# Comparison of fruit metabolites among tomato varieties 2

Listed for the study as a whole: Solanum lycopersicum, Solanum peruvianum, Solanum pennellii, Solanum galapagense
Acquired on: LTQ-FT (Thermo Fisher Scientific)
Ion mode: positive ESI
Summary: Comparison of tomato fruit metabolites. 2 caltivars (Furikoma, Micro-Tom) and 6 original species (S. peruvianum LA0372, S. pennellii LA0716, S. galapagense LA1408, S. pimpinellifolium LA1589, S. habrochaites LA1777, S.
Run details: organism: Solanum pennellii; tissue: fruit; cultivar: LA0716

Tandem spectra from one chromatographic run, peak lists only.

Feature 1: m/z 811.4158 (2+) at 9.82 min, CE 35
    Peak m/z    Intensity
-------------------------
     665.852            2
     666.568           11
     679.794            8
     680.484           41
     722.974           12
     727.734            2
     728.506            3
     736.930          100
     737.951            4
     788.457           19
     793.695            8
     801.919            3
     994.350            2
     995.421            3
    1065.344            2
    1066.425            6
    1164.554            7
    1165.510           15
    1166.516            5
    1221.535            2
    1222.533            5

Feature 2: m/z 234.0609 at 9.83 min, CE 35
    Peak m/z    Intensity
-------------------------
     134.155            7
     148.087           10
     149.121            5
     156.177            5
     162.184           17
     163.049            8
     172.211           11
     173.207           11
     175.201           10
     188.035           20
     188.970           21
     189.957          100
     191.992           19
     193.081           18
     198.178           13
     201.249           15
     205.145           11
     206.160           24
     212.058            4
     215.139           14
     216.236           75
     217.236           14

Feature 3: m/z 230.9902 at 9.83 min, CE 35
    Peak m/z    Intensity
-------------------------
      88.950           23
     112.921           16
     114.002           14
     129.007           26
     140.991           19
     157.157           40
     160.166           53
     171.201          100
     174.976           33
     184.987           95
     186.840           62
     190.068           85
     192.217           15
     199.138           52
     201.997           42
     203.110           57

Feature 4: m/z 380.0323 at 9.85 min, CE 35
    Peak m/z    Intensity
-------------------------
     311.957          100

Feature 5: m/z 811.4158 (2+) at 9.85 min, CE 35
    Peak m/z    Intensity
-------------------------
     666.222           15
     667.014            5
     680.222           42
     681.007           15
     722.775            9
     723.506            5
     728.080            6
     736.771          100
     737.437           35
     788.290           16
     789.024            7
     793.543           11
     802.170            3
     995.507            3
    1065.525            3
    1066.491            6
    1164.443            7
    1165.548           19
    1166.488            6
    1221.488            3
    1222.499            8
    1223.460            2

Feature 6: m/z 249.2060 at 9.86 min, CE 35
    Peak m/z    Intensity
-------------------------
     101.060            9
     115.071           40
     117.064           14
     173.073          100
     175.085            8
     189.153            4
     203.195            3
     231.068           12

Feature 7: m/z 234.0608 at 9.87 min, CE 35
    Peak m/z    Intensity
-------------------------
     107.946            4
     127.108            4
     130.152            2
     153.078            4
     158.081            3
     161.031            7
     162.119           10
     172.216           15
     178.075            3
     188.076           38
     189.808          100
     193.035           23
     198.202           29
     203.981            3
     205.219           15
     206.183           13
     207.169            5
     213.153            2
     216.080           87
     217.068            7
     219.256            3
     225.177           49

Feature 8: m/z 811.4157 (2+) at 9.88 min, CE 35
    Peak m/z    Intensity
-------------------------
     456.300            3
     666.191           14
     666.836            7
     680.205           43
     680.957           17
     722.945           14
     728.055            5
     736.758          100
     737.528           32
     788.593           21
     793.660           14
     794.487            3
     801.859            3
     995.494            3
    1065.446            4
    1066.393            8
    1164.417            7
    1165.505           20
    1166.541            8
    1221.547            3
    1222.519            6
    1223.462            4

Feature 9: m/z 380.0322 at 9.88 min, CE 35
    Peak m/z    Intensity
-------------------------
     311.919          100

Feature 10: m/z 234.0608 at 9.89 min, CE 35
    Peak m/z    Intensity
-------------------------
     129.132            2
     152.041            4
     163.981            4
     166.127            3
     168.098            2
     169.069            3
     172.137            5
     175.884            4
     177.922            8
     188.084            8
     189.924          100
     193.060           33
     197.035            4
     206.149            6
     209.158            4
     215.077            5
     216.095           49
     217.078           18
     218.792            4

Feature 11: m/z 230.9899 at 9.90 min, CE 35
    Peak m/z    Intensity
-------------------------
      71.098            3
     109.111            4
     116.109            7
     126.907            4
     129.037           32
     133.089            5
     143.134            6
     147.120            7
     159.083           13
     161.094            7
     168.932           22
     171.092           16
     185.031           46
     186.897            4
     190.183           11
     196.015            8
     199.089           16
     203.116           21
     208.055           17
     212.021            4
     213.062          100
     214.168            9

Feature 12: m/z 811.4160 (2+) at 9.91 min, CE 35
    Peak m/z    Intensity
-------------------------
     666.315           14
     667.127            4
     680.296           51
     680.985           10
     723.012           15
     728.047            6
     736.761          100
     737.443           33
     788.508           23
     793.421            5
     794.143            7
     802.180            4
     994.346            3
     995.453            3
    1065.333            4
    1066.450            6
    1164.486            7
    1165.478           18
    1166.533            6
    1221.479            4
    1222.526            8
    1223.573            3

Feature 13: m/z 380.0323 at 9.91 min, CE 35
    Peak m/z    Intensity
-------------------------
     311.936          100

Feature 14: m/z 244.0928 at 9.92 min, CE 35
    Peak m/z    Intensity
-------------------------
     112.044          100

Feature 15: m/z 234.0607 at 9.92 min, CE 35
    Peak m/z    Intensity
-------------------------
      73.060            5
      84.115           17
     109.068            6
     121.039            5
     149.190            9
     162.127            6
     163.146            6
     183.052           10
     188.082           16
     188.888           10
     189.867          100
     192.234            7
     192.913           45
     205.066           13
     206.146           36
     210.995           12
     216.238           88
     217.122            8
     218.978           11
     224.195           10
     225.136           19
     225.828           32

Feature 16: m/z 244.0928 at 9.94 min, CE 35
    Peak m/z    Intensity
-------------------------
     112.078          100

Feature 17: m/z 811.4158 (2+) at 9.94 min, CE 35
    Peak m/z    Intensity
-------------------------
     308.201            2
     666.208           11
     667.015            4
     680.235           37
     681.018           11
     722.927           14
     727.978            5
     736.877          100
     737.836            5
     788.323           11
     789.030            7
     793.641            7
     802.107            5
     994.510            3
     995.420            3
    1065.652            3
    1066.519            7
    1164.528            7
    1165.583           17
    1166.497            5
    1221.437            2
    1222.520            6

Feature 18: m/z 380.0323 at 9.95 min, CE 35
    Peak m/z    Intensity
-------------------------
     311.911          100

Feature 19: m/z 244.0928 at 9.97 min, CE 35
    Peak m/z    Intensity
-------------------------
     112.039          100

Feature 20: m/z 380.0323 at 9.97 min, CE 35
    Peak m/z    Intensity
-------------------------
     311.982          100

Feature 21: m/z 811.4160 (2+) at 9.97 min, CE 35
    Peak m/z    Intensity
-------------------------
     308.203            3
     456.129            2
     666.233           11
     667.029            4
     680.237           37
     681.001           16
     722.913           14
     723.732            2
     728.022            4
     736.507           21
     737.155          100
     788.542           21
     793.646           10
     802.126            3
     995.422            3
    1065.545            5
    1066.497            5
    1164.544            6
    1165.605           16
    1166.539            5
    1221.424            2
    1222.537            6

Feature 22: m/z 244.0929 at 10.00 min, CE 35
    Peak m/z    Intensity
-------------------------
     112.028          100

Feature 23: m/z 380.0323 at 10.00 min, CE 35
    Peak m/z    Intensity
-------------------------
     311.904          100

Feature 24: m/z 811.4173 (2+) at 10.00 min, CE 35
    Peak m/z    Intensity
-------------------------
     666.250           14
     666.906            5
     680.254           52
     681.063           12
     722.847           16
     723.525            4
     728.040            6
     736.794          100
     737.467           33
     788.510           23
     793.620            9
     794.432            3
     994.421            3
     995.372            3
    1065.484            4
    1066.451            8
    1164.550            8
    1165.513           19
    1166.560            6
    1221.654            4
    1222.573            7
    1223.604            3

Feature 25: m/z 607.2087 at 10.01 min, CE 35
    Peak m/z    Intensity
-------------------------
     325.122            2
     363.261            9
     395.217          100
     396.317            5

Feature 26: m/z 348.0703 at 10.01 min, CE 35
    Peak m/z    Intensity
-------------------------
     119.000            5
     136.080          100

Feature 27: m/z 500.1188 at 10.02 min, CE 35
    Peak m/z    Intensity
-------------------------
     227.158           33
     243.983           18
     256.254           29
     290.187           26
     307.096           32
     308.215           39
     310.238           24
     320.286           28
     335.417           24
     338.290           18
     347.237           34
     352.720           52
     369.076           33
     371.071           37
     384.149           21
     386.040           45
     397.011           20
     420.148           65
     454.165           22
     456.239           45
     482.031          100
     483.032           36

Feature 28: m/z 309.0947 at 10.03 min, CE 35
    Peak m/z    Intensity
-------------------------
     144.087            2
     145.139            2
     162.006           26
     163.102           25
     179.025           86
     180.016          100
     233.095            6
     234.116           25
     246.118            2
     291.074           11
     292.185            2

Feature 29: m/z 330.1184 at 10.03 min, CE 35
    Peak m/z    Intensity
-------------------------
     150.190           51
     168.080          100
     312.106            4

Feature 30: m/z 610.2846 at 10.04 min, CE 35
    Peak m/z    Intensity
-------------------------
     195.117           12
     196.227            7
     236.123            6
     237.219            4
     337.229            3
     365.201            6
     366.289           15
     368.185            4
     369.280            8
     381.320            4
     397.238           48
     398.195          100
     434.216            2
     435.262            3
     436.112            4
     437.196           15
     448.212           47
     449.184           96
     561.210            2
     578.291           35
     592.290            3
     593.255            4

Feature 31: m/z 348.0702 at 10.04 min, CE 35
    Peak m/z    Intensity
-------------------------
     119.118            5
     136.080          100

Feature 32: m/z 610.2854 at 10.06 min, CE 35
    Peak m/z    Intensity
-------------------------
     195.163           14
     196.204            5
     236.144            7
     237.220            4
     337.175            2
     365.370            6
     366.372           11
     368.254            7
     369.280            9
     397.181           47
     398.185          100
     434.122            3
     435.239            2
     436.136            6
     437.194           15
     448.154           50
     449.187           94
     561.195            2
     578.189           37
     592.310            3
     593.336            3

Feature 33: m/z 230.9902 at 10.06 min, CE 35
    Peak m/z    Intensity
-------------------------
      70.955            3
     143.125           24
     168.204           15
     171.038           12
     174.093           11
     184.969           81
     196.162            7
     213.088          100
     214.242           53
     216.256           10

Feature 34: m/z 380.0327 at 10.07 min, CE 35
    Peak m/z    Intensity
-------------------------
     311.916          100

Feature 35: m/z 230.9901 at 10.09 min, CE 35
    Peak m/z    Intensity
-------------------------
     160.958            9
     171.182           32
     185.129           21
     199.070           46
     213.077          100

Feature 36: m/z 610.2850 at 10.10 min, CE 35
    Peak m/z    Intensity
-------------------------
     195.151           15
     196.159            7
     236.194            5
     237.206            3
     337.136            3
     349.206            2
     365.209            5
     366.228           12
     367.182            2
     368.242            6
     369.286           13
     397.260           45
     398.324           98
     436.279            9
     437.255           13
     448.253           44
     449.237          100
     578.198           36
     592.310            6
     593.279            6

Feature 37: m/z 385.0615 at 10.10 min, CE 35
    Peak m/z    Intensity
-------------------------
     129.101           14
     139.067            6
     147.038           11
     157.054            5
     174.954           52
     193.035          100

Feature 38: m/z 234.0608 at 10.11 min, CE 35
    Peak m/z    Intensity
-------------------------
      84.114            8
      86.045            2
      86.935            3
     104.109            3
     119.139            2
     123.097            2
     142.005            2
     146.963           11
     155.908            2
     164.071            2
     187.209            8
     188.167            9
     189.100            2
     190.077           13
     191.232            6
     192.186            4
     197.987           10
     202.014            3
     206.006           11
     216.111          100

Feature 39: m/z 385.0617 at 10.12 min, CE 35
    Peak m/z    Intensity
-------------------------
     129.072           15
     139.069            6
     146.989            8
     157.137            9
     175.029           46
     192.997          100

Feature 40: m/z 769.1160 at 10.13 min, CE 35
    Peak m/z    Intensity
-------------------------
     607.432          100

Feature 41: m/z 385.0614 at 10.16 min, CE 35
    Peak m/z    Intensity
-------------------------
     129.066           27
     138.925           12
     147.106           19
     157.061            8
     175.007           54
     193.003          100

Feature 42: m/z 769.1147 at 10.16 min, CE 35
    Peak m/z    Intensity
-------------------------
     655.083          100

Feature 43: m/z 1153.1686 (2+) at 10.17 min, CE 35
    Peak m/z    Intensity
-------------------------
    1125.564          100

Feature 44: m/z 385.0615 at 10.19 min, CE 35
    Peak m/z    Intensity
-------------------------
     129.153           15
     139.076           12
     147.045            9
     156.945            8
     174.967           45
     193.058          100

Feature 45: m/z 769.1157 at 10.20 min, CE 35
    Peak m/z    Intensity
-------------------------
     244.858           30
     694.456          100
     734.004           37

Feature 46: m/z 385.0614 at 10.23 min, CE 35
    Peak m/z    Intensity
-------------------------
     129.073           16
     139.105           13
     147.128            6
     157.051           11
     175.071           46
     192.898          100

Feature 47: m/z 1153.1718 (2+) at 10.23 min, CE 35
    Peak m/z    Intensity
-------------------------
     950.779           34
    1023.779           23
    1107.061          100

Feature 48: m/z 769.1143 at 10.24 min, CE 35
    Peak m/z    Intensity
-------------------------
     339.335           38
     538.424           67
     665.521          100
     709.191           48

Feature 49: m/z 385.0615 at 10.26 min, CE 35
    Peak m/z    Intensity
-------------------------
     129.066           11
     139.087           11
     147.136            9
     157.030            6
     174.968           48
     192.992          100
     367.002            3

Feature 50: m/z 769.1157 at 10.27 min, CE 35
    Peak m/z    Intensity
-------------------------
     233.149          100
     399.982           30
     708.579           62
     737.245           21

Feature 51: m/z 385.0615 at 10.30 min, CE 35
    Peak m/z    Intensity
-------------------------
     129.047           14
     139.086            3
     146.996            4
     157.009            5
     174.974           41
     192.915          100
     271.313            3
     316.039            3
     349.034            6
     367.223           14
     372.916            3

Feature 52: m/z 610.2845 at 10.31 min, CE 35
    Peak m/z    Intensity
-------------------------
     195.076           12
     196.106            7
     224.164            2
     236.177            6
     237.253            5
     365.170            5
     366.171           13
     367.195            2
     368.160            7
     369.203           10
     397.273           44
     398.253          100
     405.130            3
     414.339            2
     435.309            2
     436.191            8
     437.265           13
     448.255           46
     449.225           93
     578.209           39
     592.235            4
     593.273            3

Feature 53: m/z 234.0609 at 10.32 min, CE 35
    Peak m/z    Intensity
-------------------------
     119.082            5
     129.929            5
     137.964            4
     139.112            4
     146.074            3
     147.143            6
     163.166           18
     164.210            2
     165.955            4
     169.159            9
     170.100            5
     177.051            4
     180.189           11
     190.045           21
     191.903           29
     198.080           13
     205.877           18
     215.210           18
     216.191          100
     217.181            9
     219.006            3
     231.847            3

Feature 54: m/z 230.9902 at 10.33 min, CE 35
    Peak m/z    Intensity
-------------------------
      98.137            6
     114.136          100
     121.160            5
     132.057            5
     141.912            2
     143.167            4
     171.211            2
     183.062            3
     185.187           18
     187.066            6
     199.095            4
     200.799            2
     211.209            2
     213.127           39
     213.877            2

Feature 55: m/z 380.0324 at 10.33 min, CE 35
    Peak m/z    Intensity
-------------------------
     311.918          100

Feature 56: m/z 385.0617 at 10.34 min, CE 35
    Peak m/z    Intensity
-------------------------
     129.130           19
     139.130            9
     147.072            4
     157.078            5
     174.968           38
     193.047          100
     221.183            4
     222.891            2
     225.083            4
     251.123            3
     288.942            3
     295.167            2
     296.690            3
     315.225            3
     316.257            5
     349.048            3
     366.233            3
     367.134           16

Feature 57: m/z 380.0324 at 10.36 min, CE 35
    Peak m/z    Intensity
-------------------------
     311.926          100

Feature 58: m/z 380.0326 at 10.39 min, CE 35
    Peak m/z    Intensity
-------------------------
     311.920          100

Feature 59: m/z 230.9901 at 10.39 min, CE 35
    Peak m/z    Intensity
-------------------------
      99.053           20
     125.083           19
     139.026            8
     141.925            5
     149.100           10
     168.959            4
     170.916           13
     184.005           12
     185.164          100
     187.070           13
     189.114           31
     213.229           44

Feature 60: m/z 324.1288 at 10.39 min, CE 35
    Peak m/z    Intensity
-------------------------
     212.107            2
     268.142          100
